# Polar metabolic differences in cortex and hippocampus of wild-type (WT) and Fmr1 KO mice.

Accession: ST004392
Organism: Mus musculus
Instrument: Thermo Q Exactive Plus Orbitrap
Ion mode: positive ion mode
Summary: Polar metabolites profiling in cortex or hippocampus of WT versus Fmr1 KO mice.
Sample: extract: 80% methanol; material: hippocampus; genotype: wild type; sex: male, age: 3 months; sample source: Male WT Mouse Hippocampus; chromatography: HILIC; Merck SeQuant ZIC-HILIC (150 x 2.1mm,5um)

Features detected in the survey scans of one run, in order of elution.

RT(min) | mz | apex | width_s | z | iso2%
6.92 | 941.081 | 2.8e5 | 23 | - | -
6.92 | 239.149 | 1.2e5 | 13 | - | -
6.95 | 116.058 | 4.2e5 | 16 | - | -
6.95 | 116.063 | 4.2e5 | 22 | - | -
6.95 | 116.084 | 3.7e5 | 13 | - | -
6.95 | 116.078 | 3.5e5 | 23 | - | -
6.95 | 689.047 | 2.6e5 | 14 | - | -
6.95 | 126.103 | 1.9e5 | 17 | - | -
6.95 | 109.076 | 1.4e5 | 37 | - | -
6.95 | 213.094 | 1.0e5 | 58 | - | -
6.97 | 124.087 | 7.7e5 | 45 | - | -
6.97 | 230.158 | 5.9e5 | 20 | - | -
6.97 | 746.466 | 4.7e5 | 16 | - | -
6.97 | 250.051 | 3.2e5 | 49 | - | -
6.97 | 290.159 | 2.7e5 | 33 | - | -
6.97 | 941.277 | 2.0e5 | 10 | - | -
6.97 | 457.190 | 2.0e5 | 33 | - | -
6.97 | 219.134 | 1.9e5 | 23 | - | -
6.97 | 141.139 | 1.1e5 | 7 | - | -
6.99 | 247.165 | 9.8e5 | 23 | - | -
6.99 | 166.058 | 7.0e5 | 19 | - | -
6.99 | 940.981 | 4.1e5 | 33 | - | -
6.99 | 374.239 | 2.7e5 | 17 | - | -
6.99 | 107.049 | 2.5e5 | 30 | - | -
7.02 | 746.550 | 4.1e5 | 9 | - | -
7.02 | 940.881 | 3.6e5 | 14 | - | -
7.02 | 243.095 | 3.5e5 | 14 | - | -
7.02 | 121.065 | 3.4e5 | 23 | - | -
7.02 | 124.047 | 3.2e5 | 13 | - | -
7.02 | 855.350 | 2.7e5 | 6 | - | -
7.02 | 814.050 | 2.4e5 | 7 | - | -
7.02 | 98.060 | 1.5e5 | 69 | - | -
7.02 | 82.014 | 1.4e5 | 42 | - | -
7.04 | 118.065 | 5.1e5 | 19 | - | -
7.04 | 369.213 | 4.9e5 | 30 | 1 | -
7.04 | 147.085 | 3.4e5 | 23 | - | -
7.04 | 746.383 | 2.9e5 | 17 | - | -
7.04 | 273.108 | 1.7e5 | 29 | - | -
7.07 | 95.050 | 7.3e5 | 19 | - | -
7.07 | 941.182 | 4.6e5 | 10 | - | -
7.07 | 688.969 | 4.2e5 | 11 | - | -
7.07 | 226.045 | 3.5e5 | 20 | - | -
7.07 | 175.058 | 3.5e5 | 14 | - | -
7.07 | 689.276 | 3.4e5 | 10 | - | -
7.07 | 162.086 | 2.6e5 | 10 | - | -
7.09 | 134.081 | 1.1e6 | 20 | - | -
7.09 | 144.065 | 8.8e5 | 22 | - | -
7.09 | 100.076 | 8.2e5 | 17 | - | -
7.09 | 163.122 | 3.8e5 | 7 | - | -
7.09 | 128.071 | 2.8e5 | 17 | - | -
7.09 | 746.634 | 2.6e5 | 22 | - | -
7.09 | 254.123 | 2.5e5 | 10 | - | -
7.09 | 142.159 | 2.2e5 | 37 | - | -
7.11 | 219.097 | 3.7e5 | 17 | - | -
7.11 | 115.050 | 1.8e5 | 23 | - | -
7.14 | 350.101 | 6.6e5 | 13 | - | -
7.16 | 162.179 | 8.5e5 | 19 | - | -
7.16 | 153.041 | 4.3e5 | 17 | - | -
7.16 | 323.217 | 4.1e5 | 13 | - | -
7.16 | 372.083 | 1.5e5 | 14 | - | -
7.19 | 85.029 | 4.2e5 | 20 | - | -
7.19 | 197.090 | 4.0e5 | 23 | - | -
7.19 | 123.041 | 2.4e5 | 52 | - | -
7.19 | 146.128 | 2.0e5 | 20 | - | -
7.19 | 146.105 | 2.0e5 | 22 | - | -
7.21 | 138.055 | 7.2e5 | 30 | - | -
7.21 | 246.145 | 6.3e5 | 19 | - | -
7.21 | 947.693 | 3.0e5 | 19 | - | -
7.21 | 146.136 | 3.0e5 | 26 | - | -
7.21 | 146.108 | 2.9e5 | 9 | - | -
7.21 | 146.099 | 2.5e5 | 16 | - | -
7.21 | 146.060 | 1.5e5 | 14 | - | -
7.23 | 274.187 | 4.8e5 | 24 | - | -
7.23 | 276.066 | 3.8e5 | 11 | - | -
7.23 | 159.113 | 3.2e5 | 52 | - | -
7.23 | 259.190 | 1.8e5 | 39 | - | -
7.26 | 176.111 | 7.9e5 | 17 | - | -
7.26 | 144.102 | 7.6e5 | 17 | - | -
7.26 | 147.115 | 6.2e5 | 20 | - | -
7.26 | 248.124 | 2.2e5 | 19 | - | -
7.28 | 100.112 | 8.6e5 | 56 | - | -
7.28 | 596.216 | 3.1e5 | 10 | - | -
7.31 | 146.112 | 7.7e5 | 26 | - | -
7.31 | 112.076 | 6.7e5 | 20 | - | -
7.31 | 162.096 | 5.1e5 | 10 | - | -
7.31 | 243.109 | 2.7e5 | 20 | - | -
7.33 | 129.066 | 3.4e5 | 17 | - | -
7.33 | 195.123 | 2.1e5 | 39 | - | -
7.33 | 101.060 | 1.8e5 | 13 | - | -
7.35 | 184.081 | 2.3e5 | 32 | - | -
7.35 | 114.111 | 2.0e5 | 29 | - | -
7.35 | 261.108 | 1.1e5 | 19 | - | -
7.38 | 244.129 | 6.6e5 | 20 | - | -
7.38 | 307.095 | 5.6e5 | 17 | - | -
7.38 | 688.892 | 3.6e5 | 33 | - | -
7.38 | 746.550 | 3.1e5 | 13 | - | -
7.38 | 829.966 | 2.4e5 | 9 | - | -
7.38 | 224.113 | 2.4e5 | 9 | - | -
7.38 | 202.180 | 2.1e5 | 33 | - | -
7.38 | 228.232 | 1.7e5 | 32 | - | -
7.38 | 74.024 | 1.6e5 | 9 | - | -
7.38 | 156.102 | 1.4e5 | 14 | - | -
7.38 | 652.071 | 1.1e5 | 17 | - | -
7.40 | 149.027 | 7.3e5 | 14 | - | -
7.40 | 185.111 | 6.0e5 | 13 | - | -
7.40 | 215.154 | 5.4e5 | 9 | - | -
7.40 | 247.129 | 4.3e5 | 17 | - | -
7.40 | 814.238 | 4.2e5 | 6 | - | -
7.40 | 144.982 | 3.5e5 | 10 | - | -
7.40 | 357.213 | 2.7e5 | 35 | - | -
7.40 | 126.055 | 1.8e5 | 25 | - | -
7.40 | 116.107 | 1.3e5 | 20 | - | -
7.40 | 402.143 | 1.2e5 | 6 | - | -
7.40 | 636.084 | 1.0e5 | 9 | - | -
7.42 | 149.023 | 1.0e6 | 36 | - | -
7.42 | 124.087 | 8.2e5 | 37 | - | -
7.42 | 203.139 | 6.8e5 | 27 | - | -
7.42 | 596.076 | 6.8e5 | 27 | 1 | -
7.42 | 688.739 | 2.8e5 | 13 | - | -
7.42 | 734.568 | 2.7e5 | 35 | - | -
7.42 | 416.373 | 2.5e5 | 39 | - | -
7.42 | 203.053 | 2.5e5 | 14 | - | -
7.42 | 75.100 | 1.8e5 | 30 | - | -
7.42 | 761.587 | 1.4e5 | 12 | - | -
7.42 | 168.066 | 1.2e5 | 19 | - | -
7.45 | 344.091 | 8.6e5 | 14 | 1 | -
7.45 | 308.091 | 4.8e5 | 29 | - | -
7.45 | 87.092 | 2.5e5 | 122 | - | -
7.45 | 147.022 | 2.4e5 | 13 | - | -
7.45 | 246.181 | 2.3e5 | 16 | - | -
7.45 | 163.112 | 1.6e5 | 23 | - | -
7.45 | 235.092 | 1.5e5 | 13 | - | -
7.45 | 947.918 | 1.4e5 | 9 | - | -
7.47 | 428.036 | 2.0e5 | 19 | - | -
7.47 | 334.139 | 1.4e5 | 12 | - | -
7.47 | 374.156 | 1.1e5 | 10 | - | -
7.47 | 166.086 | 8.5e4 | 10 | - | -
7.50 | 279.118 | 4.9e5 | 17 | - | -
7.50 | 429.208 | 3.3e5 | 25 | - | -
7.50 | 292.115 | 2.5e5 | 12 | - | -
7.50 | 194.085 | 2.4e5 | 39 | - | -
7.50 | 403.132 | 2.1e5 | 19 | - | -
7.50 | 160.060 | 9.6e4 | 6 | - | -
7.50 | 325.035 | 9.5e4 | 6 | - | -
7.50 | 179.048 | 8.4e4 | 12 | - | -
7.50 | 417.376 | 8.3e4 | 9 | - | -
7.52 | 262.128 | 9.8e5 | 17 | - | -
7.52 | 203.103 | 6.5e5 | 17 | - | -
7.52 | 222.097 | 3.1e5 | 29 | - | -
7.52 | 330.129 | 2.1e5 | 17 | - | -
7.52 | 163.133 | 1.7e5 | 32 | - | -
7.52 | 204.098 | 1.6e5 | 22 | - | -
7.52 | 387.088 | 1.4e5 | 17 | - | -
7.52 | 272.125 | 9.5e4 | 9 | - | -
7.52 | 172.169 | 8.2e4 | 12 | - | -
7.55 | 269.039 | 1.0e6 | 14 | 1 | -
7.55 | 173.021 | 5.3e5 | 14 | - | -
7.55 | 384.150 | 3.2e5 | 23 | - | -
7.55 | 285.013 | 2.2e5 | 13 | - | -
7.55 | 358.170 | 2.1e5 | 14 | - | -
7.55 | 173.165 | 2.0e5 | 20 | - | -
7.55 | 185.056 | 1.1e5 | 7 | - | -
7.55 | 178.107 | 9.4e4 | 10 | - | -
7.57 | 176.092 | 7.4e5 | 19 | - | -
7.57 | 406.132 | 5.7e5 | 17 | 1 | -
7.57 | 95.061 | 2.5e5 | 17 | - | -
7.57 | 284.134 | 2.1e5 | 23 | - | -
7.57 | 372.083 | 1.9e5 | 14 | - | -
7.57 | 155.010 | 1.7e5 | 13 | - | -
7.57 | 422.106 | 1.6e5 | 14 | - | -
7.57 | 400.132 | 1.6e5 | 13 | - | -
7.57 | 146.980 | 1.6e5 | 12 | - | -
7.57 | 93.055 | 1.1e5 | 12 | - | -
7.57 | 304.150 | 8.5e4 | 9 | - | -
7.59 | 322.106 | 1.0e6 | 19 | 1 | -
7.59 | 291.155 | 5.2e5 | 19 | - | -
7.59 | 350.101 | 5.0e5 | 22 | - | -
7.59 | 192.050 | 4.7e5 | 35 | - | -
7.59 | 293.063 | 3.5e5 | 14 | - | -
7.59 | 441.155 | 3.1e5 | 20 | - | -
7.59 | 127.050 | 2.8e5 | 13 | - | -
7.59 | 389.104 | 2.7e5 | 23 | - | -
7.59 | 332.075 | 2.5e5 | 23 | - | -
7.59 | 270.119 | 1.9e5 | 22 | - | -
7.59 | 179.126 | 1.9e5 | 29 | - | -
7.59 | 360.140 | 1.9e5 | 22 | - | -
7.59 | 220.064 | 1.9e5 | 17 | - | -
7.59 | 147.076 | 1.9e5 | 26 | - | -
7.59 | 401.214 | 1.8e5 | 17 | - | -
7.59 | 366.140 | 1.7e5 | 19 | - | -
7.59 | 196.073 | 1.3e5 | 12 | - | -
7.59 | 222.998 | 1.2e5 | 10 | - | -
7.59 | 263.131 | 1.2e5 | 12 | - | -
7.59 | 379.171 | 8.1e4 | 7 | - | -
7.62 | 201.016 | 5.2e5 | 16 | - | -
7.62 | 215.154 | 4.8e5 | 9 | - | -
7.62 | 275.135 | 4.5e5 | 17 | - | -
7.62 | 255.107 | 3.2e5 | 17 | - | -
7.62 | 340.198 | 3.0e5 | 23 | - | -
7.62 | 234.108 | 2.2e5 | 19 | - | -
7.62 | 174.040 | 2.1e5 | 23 | - | -
7.62 | 351.158 | 1.9e5 | 19 | - | -
7.62 | 230.113 | 1.7e5 | 16 | - | -
7.62 | 249.116 | 1.6e5 | 19 | - | -
7.62 | 298.097 | 1.6e5 | 22 | - | -
7.62 | 109.076 | 1.1e5 | 16 | - | -
7.62 | 213.016 | 9.5e4 | 7 | - | -
7.62 | 405.198 | 6.4e4 | 10 | - | -
7.64 | 155.154 | 8.1e5 | 35 | - | -
7.64 | 176.128 | 4.2e5 | 20 | - | -
7.64 | 90.092 | 2.4e5 | 40 | - | -
7.64 | 192.087 | 1.4e5 | 17 | - | -
7.64 | 212.087 | 1.3e5 | 13 | - | -
7.64 | 350.120 | 1.2e5 | 14 | - | -
7.64 | 304.096 | 8.6e4 | 9 | - | -
7.67 | 263.074 | 4.9e5 | 13 | - | -
7.67 | 746.717 | 3.4e5 | 13 | - | -
7.67 | 378.150 | 1.8e5 | 16 | - | -
7.67 | 395.159 | 1.4e5 | 14 | - | -
7.67 | 388.342 | 1.2e5 | 23 | - | -
7.69 | 204.123 | 7.0e5 | 6 | - | -
7.69 | 119.090 | 4.8e5 | 39 | - | -
7.69 | 746.133 | 4.5e5 | 17 | - | -
7.69 | 187.108 | 2.9e5 | 17 | - | -
7.69 | 130.050 | 2.5e5 | 36 | - | -
7.69 | 103.123 | 1.6e5 | 14 | - | -
7.69 | 111.056 | 1.4e5 | 26 | - | -
7.71 | 247.140 | 7.4e5 | 16 | - | -
7.71 | 86.061 | 3.0e5 | 39 | - | -
7.71 | 314.084 | 2.9e5 | 16 | - | -
7.71 | 639.902 | 2.9e5 | 7 | - | -
7.71 | 205.118 | 2.6e5 | 16 | - | -
7.71 | 102.128 | 1.9e5 | 35 | - | -
7.71 | 233.149 | 1.9e5 | 13 | - | -
7.71 | 129.055 | 1.8e5 | 35 | - | -
7.74 | 349.117 | 8.8e5 | 19 | - | -
7.74 | 219.097 | 6.8e5 | 16 | - | -
7.74 | 362.101 | 6.7e5 | 19 | - | -
7.74 | 746.216 | 6.7e5 | 20 | - | -
7.74 | 688.971 | 6.3e5 | 17 | - | -
7.74 | 174.076 | 6.2e5 | 17 | - | -
7.74 | 688.816 | 5.3e5 | 9 | - | -
7.74 | 488.235 | 1.5e5 | 19 | - | -
7.74 | 97.029 | 1.5e5 | 23 | - | -
7.74 | 200.201 | 1.5e5 | 20 | - | -
7.76 | 276.191 | 7.8e5 | 16 | - | -
7.76 | 114.092 | 7.5e5 | 42 | - | -
7.76 | 746.467 | 7.0e5 | 24 | - | -
7.76 | 258.067 | 5.9e5 | 10 | - | -
7.76 | 769.123 | 4.4e5 | 19 | - | -
7.76 | 689.356 | 4.3e5 | 11 | - | -
7.76 | 114.055 | 4.3e5 | 14 | - | -
7.76 | 814.327 | 3.8e5 | 7 | - | -
7.76 | 814.601 | 2.8e5 | 11 | - | -
7.76 | 161.092 | 2.8e5 | 10 | - | -
7.76 | 260.172 | 2.6e5 | 16 | - | -
7.76 | 746.049 | 2.3e5 | 10 | - | -
7.76 | 212.090 | 1.7e5 | 11 | - | -
7.79 | 265.085 | 8.8e5 | 17 | - | -
7.79 | 380.111 | 7.8e5 | 20 | - | -
7.79 | 252.144 | 6.7e5 | 19 | - | -
7.79 | 746.384 | 6.1e5 | 10 | - | -
7.79 | 746.634 | 6.0e5 | 7 | - | -
7.79 | 689.202 | 5.4e5 | 24 | - | -
7.79 | 296.066 | 3.7e5 | 11 | - | -
7.79 | 355.170 | 3.6e5 | 10 | - | -
7.79 | 286.139 | 3.4e5 | 10 | - | -
7.79 | 689.432 | 2.6e5 | 13 | - | -
7.79 | 813.872 | 2.5e5 | 11 | - | -
7.79 | 128.071 | 2.0e5 | 20 | - | -
7.81 | 125.000 | 8.9e5 | 20 | - | -
7.81 | 74.061 | 8.1e5 | 9 | - | -
7.81 | 194.102 | 4.7e5 | 10 | - | -
7.81 | 814.236 | 4.6e5 | 17 | - | -
7.81 | 361.087 | 4.5e5 | 11 | - | -
7.81 | 290.134 | 2.8e5 | 14 | - | -
7.81 | 119.563 | 2.7e5 | 7 | - | -
7.81 | 325.056 | 2.5e5 | 10 | - | -
7.81 | 469.198 | 2.0e5 | 9 | - | -
7.81 | 111.044 | 1.3e5 | 24 | - | -
7.83 | 814.053 | 7.7e5 | 10 | - | -
7.83 | 895.658 | 4.1e5 | 9 | - | -
7.83 | 240.100 | 2.7e5 | 9 | - | -
7.83 | 74.014 | 1.6e5 | 10 | - | -
7.86 | 333.569 | 5.2e5 | 20 | - | -
7.86 | 895.458 | 5.1e5 | 10 | - | -
7.86 | 813.962 | 4.7e5 | 11 | - | -
7.86 | 814.418 | 4.6e5 | 10 | - | -
7.86 | 231.145 | 3.3e5 | 17 | - | -
7.86 | 223.081 | 3.1e5 | 17 | - | -
7.88 | 746.551 | 9.3e5 | 13 | - | -
7.88 | 275.095 | 8.3e5 | 16 | - | -
7.88 | 814.144 | 5.0e5 | 9 | - | -
7.88 | 345.078 | 2.8e5 | 10 | - | -
7.88 | 256.081 | 2.7e5 | 13 | - | -
7.90 | 262.102 | 6.8e5 | 17 | - | -
7.90 | 605.172 | 3.9e5 | 14 | - | -
7.93 | 258.064 | 6.7e5 | 16 | - | -
7.93 | 258.132 | 6.2e5 | 16 | - | -
7.93 | 86.097 | 5.0e5 | 11 | - | -
7.95 | 249.155 | 5.3e5 | 34 | - | -
7.95 | 370.051 | 3.0e5 | 20 | - | -
7.97 | 343.164 | 9.7e5 | 13 | - | -
7.97 | 72.056 | 4.5e5 | 11 | - | -
8.09 | 132.040 | 6.7e5 | 20 | - | -
8.12 | 132.102 | 1.1e6 | 27 | - | -
8.12 | 87.079 | 7.3e5 | 21 | - | -
8.12 | 872.345 | 7.2e5 | 11 | - | -
8.14 | 132.049 | 1.0e6 | 32 | - | -
8.16 | 136.048 | 9.7e5 | 18 | - | -
8.16 | 394.215 | 8.2e5 | 13 | - | -
8.16 | 154.059 | 7.9e5 | 16 | - | -
8.16 | 135.084 | 6.6e5 | 28 | - | -
8.16 | 92.060 | 4.3e5 | 24 | - | -
8.21 | 610.208 | 6.1e5 | 11 | - | -
8.26 | 87.056 | 1.1e6 | 32 | - | -
8.26 | 115.063 | 4.5e5 | 25 | - | -
8.28 | 73.790 | 3.3e5 | 8 | - | -
8.33 | 695.132 | 9.0e5 | 25 | - | -
8.35 | 746.381 | 6.5e5 | 20 | - | -
8.37 | 665.118 | 1.1e6 | 30 | - | -
8.37 | 230.096 | 1.0e6 | 13 | - | -
8.37 | 72.056 | 6.9e5 | 20 | - | -
8.37 | 128.046 | 3.4e5 | 21 | - | -
8.40 | 132.127 | 9.7e5 | 13 | - | -
8.40 | 507.120 | 8.3e5 | 10 | - | -
8.40 | 169.058 | 5.0e5 | 7 | - | -
8.42 | 130.058 | 6.1e5 | 7 | - | -
8.42 | 147.065 | 4.2e5 | 11 | - | -
8.42 | 257.091 | 3.0e5 | 7 | - | -
8.44 | 126.016 | 8.9e5 | 11 | - | -
8.44 | 746.468 | 8.8e5 | 7 | - | -
8.44 | 171.076 | 7.0e5 | 15 | - | -
8.44 | 130.061 | 4.3e5 | 10 | - | -
8.44 | 130.033 | 2.7e5 | 15 | - | -
8.47 | 367.149 | 1.1e6 | 14 | - | -
8.47 | 131.047 | 9.4e5 | 13 | - | -
8.47 | 120.066 | 7.1e5 | 17 | - | -
8.47 | 126.005 | 2.5e5 | 13 | - | -
8.47 | 128.082 | 2.1e5 | 8 | - | -
8.47 | 112.023 | 1.4e5 | 8 | - | -
8.49 | 397.105 | 9.7e5 | 13 | - | -
8.49 | 772.149 | 9.4e5 | 11 | - | -
8.49 | 189.123 | 8.9e5 | 13 | - | -
8.49 | 173.092 | 3.7e5 | 13 | - | -
8.49 | 774.145 | 2.9e5 | 8 | - | -
8.52 | 147.084 | 8.6e5 | 11 | - | -
8.52 | 167.048 | 6.6e5 | 15 | - | -
8.52 | 112.040 | 3.5e5 | 20 | - | -
8.52 | 147.018 | 2.9e5 | 13 | - | -
8.52 | 125.976 | 2.9e5 | 8 | - | -
8.52 | 156.065 | 2.3e5 | 10 | - | -
8.54 | 897.163 | 9.4e5 | 10 | - | -
8.54 | 876.109 | 9.4e5 | 10 | 1 | 44
8.54 | 126.011 | 4.0e5 | 6 | - | -
8.54 | 809.148 | 3.6e5 | 15 | - | -
8.54 | 126.007 | 3.5e5 | 15 | - | -
8.54 | 147.062 | 3.5e5 | 8 | - | -
8.54 | 130.039 | 3.2e5 | 14 | - | -
8.54 | 92.017 | 2.8e5 | 13 | - | -
8.54 | 95.013 | 2.8e5 | 15 | - | -
8.54 | 171.080 | 1.6e5 | 14 | - | -
8.56 | 147.096 | 9.9e5 | 6 | - | -
8.56 | 378.046 | 4.4e5 | 10 | - | -
8.56 | 76.022 | 2.2e5 | 6 | - | -
8.59 | 127.019 | 1.0e6 | 17 | - | -
8.59 | 104.067 | 8.6e5 | 6 | - | -
8.59 | 87.056 | 4.9e5 | 6 | - | -
8.59 | 433.105 | 4.5e5 | 18 | - | -
8.59 | 152.038 | 4.1e5 | 15 | - | -
8.59 | 523.047 | 3.5e5 | 13 | - | -
8.59 | 559.117 | 3.4e5 | 13 | - | -
8.59 | 110.007 | 2.7e5 | 15 | - | -
8.59 | 170.093 | 2.4e5 | 59 | - | -
8.59 | 177.039 | 1.6e5 | 11 | - | -
8.61 | 808.148 | 5.8e5 | 14 | - | -
8.61 | 172.060 | 5.2e5 | 15 | - | -
8.61 | 539.031 | 4.2e5 | 21 | - | -
8.61 | 933.162 | 4.1e5 | 15 | - | -
8.61 | 425.044 | 3.5e5 | 28 | - | -
8.61 | 854.156 | 3.4e5 | 8 | - | -
8.61 | 773.076 | 2.2e5 | 10 | - | -
8.61 | 271.103 | 2.0e5 | 14 | - | -
8.63 | 86.097 | 1.1e6 | 15 | - | -
8.63 | 729.142 | 4.4e5 | 10 | - | -
8.63 | 354.099 | 3.6e5 | 11 | - | -
8.63 | 76.022 | 3.1e5 | 6 | - | -
8.63 | 525.099 | 2.7e5 | 10 | - | -
8.63 | 688.969 | 2.5e5 | 10 | - | -
8.66 | 229.085 | 1.1e6 | 14 | - | -
8.66 | 273.075 | 8.0e5 | 11 | - | -
8.66 | 773.132 | 3.3e5 | 8 | - | -
8.66 | 558.119 | 3.2e5 | 20 | - | -
8.66 | 142.032 | 2.5e5 | 11 | - | -
8.66 | 591.106 | 2.2e5 | 10 | - | -
8.68 | 648.118 | 7.5e5 | 10 | - | -
8.68 | 202.071 | 5.3e5 | 17 | - | -
8.68 | 104.082 | 4.7e5 | 20 | - | -
8.68 | 92.037 | 4.1e5 | 83 | - | -
8.68 | 308.114 | 3.7e5 | 17 | - | -
